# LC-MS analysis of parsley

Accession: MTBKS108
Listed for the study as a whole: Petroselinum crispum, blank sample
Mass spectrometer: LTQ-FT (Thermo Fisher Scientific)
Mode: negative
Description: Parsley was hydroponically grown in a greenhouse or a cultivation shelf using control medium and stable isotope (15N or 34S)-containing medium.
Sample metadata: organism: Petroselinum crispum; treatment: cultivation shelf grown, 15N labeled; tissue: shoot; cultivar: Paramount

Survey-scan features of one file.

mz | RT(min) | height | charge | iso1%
448.2618 | 45.09 | 2.4e4 | - | -
188.0615 | 45.09 | 2.3e4 | - | -
939.1635 | 45.09 | 2.3e4 | - | -
1093.4749 | 45.09 | 2.3e4 | - | -
938.8737 | 45.09 | 2.2e4 | 2 | 99
614.7449 | 45.13 | 8.9e4 | - | -
882.2099 | 45.13 | 7.5e4 | 1 | 39
614.1760 | 45.13 | 6.3e4 | - | -
829.2792 | 45.13 | 6.0e4 | 1 | 35
881.1913 | 45.13 | 5.7e4 | 1 | 50
673.2259 | 45.13 | 5.4e4 | - | -
563.8386 | 45.13 | 5.0e4 | - | -
518.8404 | 45.13 | 4.7e4 | - | -
552.7644 | 45.13 | 4.6e4 | - | -
1294.3465 | 45.13 | 4.5e4 | 1 | 37
846.0803 | 45.13 | 4.4e4 | - | -
1354.0208 | 45.13 | 4.2e4 | - | -
518.4665 | 45.13 | 4.0e4 | - | -
992.1894 | 45.13 | 3.9e4 | 1 | 96
483.0753 | 45.13 | 3.9e4 | - | -
1108.2692 | 45.13 | 3.6e4 | - | -
1381.8585 | 45.13 | 3.6e4 | - | -
479.8526 | 45.13 | 3.5e4 | - | -
518.0930 | 45.13 | 3.4e4 | - | -
502.5112 | 45.13 | 3.3e4 | - | -
368.5124 | 45.13 | 3.1e4 | - | -
345.4781 | 45.13 | 2.8e4 | - | -
939.1851 | 45.13 | 2.7e4 | 2 | 98
480.1728 | 45.13 | 2.6e4 | - | -
469.1493 | 45.13 | 2.3e4 | - | -
947.5218 | 45.13 | 2.1e4 | - | -
881.2990 | 45.13 | 2.1e4 | - | -
939.2263 | 45.16 | 6.7e4 | - | -
690.9485 | 45.16 | 5.5e4 | - | -
1281.3421 | 45.16 | 5.4e4 | - | -
789.6510 | 45.16 | 3.7e4 | - | -
671.9680 | 45.16 | 3.4e4 | - | -
977.2320 | 45.16 | 2.1e4 | - | -
1165.2938 | 45.19 | 1.1e5 | 1 | 54
887.3206 | 45.19 | 1.1e5 | 1 | 52
1107.2509 | 45.19 | 6.1e4 | - | -
937.3930 | 45.19 | 5.4e4 | 1 | 50
470.1308 | 45.19 | 3.3e4 | - | -
875.3210 | 45.19 | 2.8e4 | - | -
695.1474 | 45.23 | 8.9e4 | 1 | 35
1079.3593 | 45.23 | 6.6e4 | 1 | 71
817.2472 | 45.23 | 5.4e4 | 1 | 44
621.1466 | 45.23 | 5.3e4 | - | -
513.2557 | 45.23 | 5.2e4 | - | -
933.3622 | 45.23 | 4.2e4 | - | -
1167.5127 | 45.23 | 2.4e4 | - | -
759.2042 | 45.23 | 2.4e4 | - | -
1075.3323 | 45.26 | 4.6e4 | - | -
431.1561 | 45.26 | 3.8e4 | - | -
973.3932 | 45.26 | 3.1e4 | - | -
805.2785 | 45.26 | 2.7e4 | - | -
747.2355 | 45.26 | 2.5e4 | - | -
1229.2882 | 45.30 | 1.1e5 | 1 | 57
863.3198 | 45.30 | 1.1e5 | 1 | 37
387.1662 | 45.30 | 9.8e4 | 1 | 17
549.2558 | 45.30 | 4.6e4 | - | -
1017.2909 | 45.30 | 3.1e4 | - | -
959.3429 | 45.30 | 2.8e4 | - | -
565.1563 | 45.33 | 9.1e4 | - | -
605.1880 | 45.33 | 5.6e4 | 1 | 40
489.1978 | 45.33 | 4.6e4 | 1 | 32
1231.4049 | 45.33 | 4.4e4 | - | -
591.2661 | 45.33 | 3.4e4 | - | -
482.4272 | 45.33 | 3.0e4 | - | -
767.2977 | 45.33 | 2.9e4 | - | -
849.3414 | 45.33 | 2.6e4 | - | -
843.1052 | 45.36 | 1.1e5 | - | -
1333.3433 | 45.36 | 6.5e4 | 2 | 107
847.0768 | 45.36 | 5.0e4 | - | -
751.7796 | 45.36 | 3.1e4 | - | -
560.7615 | 45.36 | 2.9e4 | - | -
927.3155 | 45.36 | 2.3e4 | - | -
564.2809 | 45.36 | 2.3e4 | - | -
1194.8037 | 45.36 | 2.1e4 | - | -
559.8886 | 45.36 | 2.1e4 | - | -
614.1671 | 45.40 | 5.2e4 | - | -
1155.4126 | 45.40 | 2.9e4 | 1 | 93
563.1218 | 45.40 | 2.1e4 | - | -
1053.3483 | 45.44 | 6.7e4 | 1 | 56
690.9384 | 45.44 | 5.0e4 | - | -
563.1281 | 45.44 | 4.9e4 | 1 | 30
1052.7729 | 45.44 | 4.1e4 | - | -
931.2547 | 45.44 | 3.3e4 | - | -
845.1888 | 45.44 | 3.3e4 | - | -
1129.4243 | 45.44 | 3.2e4 | - | -
1120.6257 | 45.48 | 7.0e4 | - | -
1127.6528 | 45.48 | 5.8e4 | - | -
1122.3740 | 45.48 | 5.5e4 | - | -
520.7183 | 45.48 | 3.4e4 | - | -
755.2042 | 45.48 | 3.1e4 | - | -
1127.3331 | 45.48 | 2.8e4 | - | -
517.3475 | 45.48 | 2.8e4 | - | -
611.6087 | 45.48 | 2.7e4 | - | -
1118.8831 | 45.48 | 2.4e4 | - | -
977.2953 | 45.48 | 2.4e4 | - | -
